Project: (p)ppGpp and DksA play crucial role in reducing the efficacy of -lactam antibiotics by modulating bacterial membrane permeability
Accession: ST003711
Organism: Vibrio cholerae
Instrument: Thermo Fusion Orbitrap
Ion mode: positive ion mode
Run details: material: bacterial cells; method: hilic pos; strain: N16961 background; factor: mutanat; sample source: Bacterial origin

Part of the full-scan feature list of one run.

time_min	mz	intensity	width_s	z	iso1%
1.93	413.9801	9.2e3	49	-	-
1.93	170.0964	6.7e3	51	-	-
1.93	123.0917	6.4e3	37	-	-
1.93	485.0172	6.4e3	16	-	-
1.96	720.0189	2.1e4	53	-	-
1.96	259.2825	2.0e4	9	-	-
1.96	738.9872	1.0e4	49	-	-
1.99	161.0921	3.4e4	16	-	-
1.99	518.2646	1.6e4	18	-	-
1.99	494.3243	1.2e4	7	-	-
1.99	311.2581	8.5e3	9	-	-
2.02	144.0656	1.7e4	16	-	-
2.02	377.0139	7.1e3	46	-	-
2.02	678.9969	6.8e3	47	-	-
2.02	992.5428	5.6e3	30	-	-
2.05	886.5357	2.0e4	49	-	-
2.05	356.9826	1.8e4	53	-	-
2.05	617.5253	1.1e4	47	-	-
2.05	743.9821	7.0e3	47	-	-
2.05	290.0025	6.7e3	40	-	-
2.05	436.2824	6.3e3	16	-	-
2.05	252.9732	5.8e3	21	-	-
2.08	723.5319	3.7e4	51	-	-
2.08	492.2488	2.5e4	14	1	24
2.08	560.5280	1.9e4	49	-	-
2.08	720.5359	1.7e4	31	-	-
2.08	559.5296	8.3e3	38	-	-
2.08	680.9934	8.0e3	47	-	-
2.08	888.5321	7.9e3	30	-	-
2.08	719.5383	7.1e3	28	-	-
2.08	140.0819	6.5e3	9	-	-
2.08	248.2221	5.3e3	9	-	-
2.08	576.9841	5.3e3	9	-	-
2.11	130.0863	5.8e4	11	-	-
2.11	426.2616	5.6e4	19	1	26
2.11	121.0397	2.6e4	39	-	-
2.11	882.5416	2.2e4	47	-	-
2.11	264.1078	1.5e4	18	-	-
2.11	714.0298	1.2e4	53	-	-
2.11	348.5151	1.1e4	47	-	-
2.11	309.9707	6.4e3	44	-	-
2.14	139.0503	4.4e4	40	-	-
2.14	728.0052	3.7e4	53	-	-
2.14	722.5330	3.0e4	49	-	-
2.14	716.0256	2.3e4	51	-	-
2.14	258.1085	2.2e4	21	-	-
2.14	721.5342	2.2e4	49	-	-
2.14	307.9735	1.5e4	51	-	-
2.14	726.5277	1.5e4	47	1	65
2.14	519.9865	9.4e3	51	-	-
2.14	870.5791	8.8e3	33	-	-
2.14	244.2272	6.6e3	14	-	-
2.14	466.9835	6.5e3	42	-	-
2.17	718.0221	2.8e4	53	-	-
2.17	303.9794	1.3e4	53	-	-
2.17	524.5604	1.2e4	28	-	-
2.17	411.9830	1.1e4	46	-	-
2.17	616.5273	1.1e4	40	-	-
2.17	192.1747	8.5e3	14	-	-
2.17	615.5284	7.9e3	46	-	-
2.17	343.0058	6.4e3	26	-	-
2.17	431.0158	6.3e3	42	-	-
2.20	562.5250	5.0e4	51	-	-
2.20	664.0577	3.5e4	38	-	-
2.20	724.5298	2.9e4	51	-	-
2.20	91.9665	1.2e4	53	-	-
2.20	212.0779	1.2e4	17	-	-
2.20	174.1853	1.1e4	12	-	-
2.20	686.5651	9.8e3	23	-	-
2.20	718.1550	8.9e3	17	-	-
2.20	708.0341	8.9e3	21	-	-
2.20	428.0201	8.2e3	38	-	-
2.20	375.0168	8.1e3	44	-	-
2.20	706.0578	7.6e3	17	-	-
2.20	577.5635	7.4e3	19	-	-
2.20	716.1359	7.3e3	21	-	-
2.20	710.0109	7.3e3	21	-	-
2.20	235.1190	7.1e3	16	-	-
2.20	403.5156	7.1e3	39	-	-
2.20	127.0503	5.7e3	12	-	-
2.23	419.5523	5.0e4	33	-	-
2.23	450.0479	4.5e4	38	-	-
2.23	561.5265	3.2e4	51	-	-
2.23	554.5557	2.6e4	31	-	-
2.23	394.0489	2.4e4	37	-	-
2.23	362.5549	8.3e3	31	-	-
2.23	528.5545	7.8e3	30	-	-
2.23	618.5238	7.5e3	46	-	-
2.23	980.5798	6.9e3	19	-	-
2.23	560.0486	5.5e3	22	-	-
2.25	563.5236	5.2e4	49	-	-
2.25	390.0551	1.9e4	30	-	-
2.25	722.0517	1.5e4	37	-	-
2.25	984.0745	1.4e4	33	1	70
2.25	484.0187	1.3e4	23	-	-
2.25	429.0185	1.0e4	40	-	-
2.25	868.0826	9.2e3	28	-	-
2.25	728.5238	7.3e3	35	-	-
2.25	309.5517	6.7e3	19	-	-
2.25	559.0500	6.1e3	31	-	-
2.28	662.0607	7.5e4	38	-	-
2.28	473.2648	4.9e4	9	-	-
2.28	720.0543	4.4e4	38	-	-
2.28	566.5191	1.9e4	44	1	45
2.28	820.0713	1.0e4	35	-	-
2.28	710.5705	9.6e3	35	-	-
2.28	613.0520	7.9e3	38	-	-
2.28	376.0153	7.8e3	46	-	-
2.28	126.0374	5.5e3	14	-	-
2.28	339.5473	5.3e3	9	-	-
2.28	889.5315	5.2e3	9	-	-
2.31	609.0576	7.5e4	40	1	22
2.31	873.5745	2.4e4	30	-	-
2.31	551.5601	2.4e4	33	-	-
2.31	872.5759	2.0e4	30	-	-
2.31	654.0732	1.7e4	31	-	-
2.31	601.0691	1.5e4	35	-	-
2.31	527.5558	1.2e4	30	-	-
2.31	197.9728	1.1e4	49	-	-
2.31	793.5702	9.0e3	19	-	-
2.31	925.0805	8.6e3	30	-	-
2.31	549.5635	5.5e3	14	-	-
2.34	418.5537	5.9e4	30	-	-
2.34	656.0698	5.5e4	40	1	13
2.34	878.0679	4.3e4	35	1	40
2.34	312.5472	2.8e4	35	-	-
2.34	498.0581	2.7e4	33	-	-
2.34	505.0482	2.5e4	37	-	-
2.34	422.5478	1.2e4	26	-	-
2.34	578.5618	9.4e3	26	-	-
2.34	928.0753	8.2e3	21	1	84
2.34	580.5598	7.9e3	28	-	-
2.34	430.0170	7.8e3	44	-	-
2.34	347.5166	6.7e3	44	-	-
2.34	178.0406	6.1e3	14	-	-
2.34	473.0544	5.8e3	21	-	-
2.34	415.9771	5.6e3	14	-	-
2.37	442.0597	6.0e4	40	1	29
2.37	474.5525	3.8e4	30	1	48
2.37	821.0703	3.4e4	31	1	22
2.37	552.5588	3.3e4	30	-	-
2.37	553.5573	3.2e4	30	-	-
2.37	819.0738	3.2e4	37	-	-
2.37	884.5383	2.6e4	51	1	82
2.37	713.5662	2.5e4	21	-	-
2.37	978.0830	2.0e4	33	-	-
2.37	90.0608	1.9e4	33	-	-
2.37	526.5574	1.8e4	30	-	-
2.37	525.5588	1.5e4	28	-	-
2.37	666.0545	1.4e4	38	-	-
2.37	286.0441	1.4e4	33	-	-
2.37	871.5766	1.4e4	33	-	-
2.37	815.0790	1.2e4	33	-	-
2.37	183.0347	1.1e4	30	-	-
2.37	483.0202	1.1e4	42	-	-
2.37	108.9930	1.0e4	49	-	-
2.37	794.5683	9.3e3	21	-	-
2.37	288.0411	9.2e3	35	-	-
2.37	579.5605	8.5e3	31	-	-
2.37	482.0218	8.5e3	47	-	-
2.37	605.5623	7.5e3	26	-	-
2.37	827.0616	6.6e3	28	-	-
2.37	374.0182	5.5e3	17	-	-
2.37	581.5576	5.4e3	10	-	-
2.40	232.0438	7.8e4	33	-	-
2.40	364.5520	6.6e4	33	-	-
2.40	472.5554	6.3e4	28	-	-
2.40	471.5571	5.7e4	30	-	-
2.40	608.0590	5.3e4	31	-	-
2.40	417.5553	4.3e4	33	-	-
2.40	420.5508	4.3e4	31	-	-
2.40	397.0447	2.9e4	38	-	-
2.40	558.0516	2.9e4	38	-	-
2.40	565.5207	2.8e4	49	-	-
2.40	874.5730	2.4e4	33	-	-
2.40	416.5566	2.2e4	31	-	-
2.40	421.5494	2.0e4	37	-	-
2.40	368.5460	1.9e4	22	-	-
2.40	284.0471	1.1e4	31	-	-
2.40	977.0850	1.0e4	33	-	-
2.40	716.5623	9.8e3	33	1	65
2.40	455.5201	9.0e3	37	-	-
2.40	456.5188	8.4e3	24	-	-
2.40	252.9732	7.9e3	21	-	-
2.40	507.0454	5.9e3	24	-	-
2.40	740.5659	5.8e3	22	-	-
2.40	688.5624	5.5e3	19	-	-
2.43	365.5505	7.7e4	33	-	-
2.43	389.0565	7.6e4	37	-	-
2.43	230.0468	6.6e4	33	-	-
2.43	603.0665	6.6e4	37	-	-
2.43	473.5540	5.6e4	31	-	-
2.43	366.5490	5.4e4	33	-	-
2.43	495.0629	5.3e4	37	-	-
2.43	88.0637	5.2e4	35	-	-
2.43	549.0647	4.7e4	31	-	-
2.43	392.0520	4.6e4	28	-	-
2.43	604.0651	4.2e4	33	-	-
2.43	557.0529	4.1e4	31	-	-
2.43	470.5586	3.9e4	28	-	-
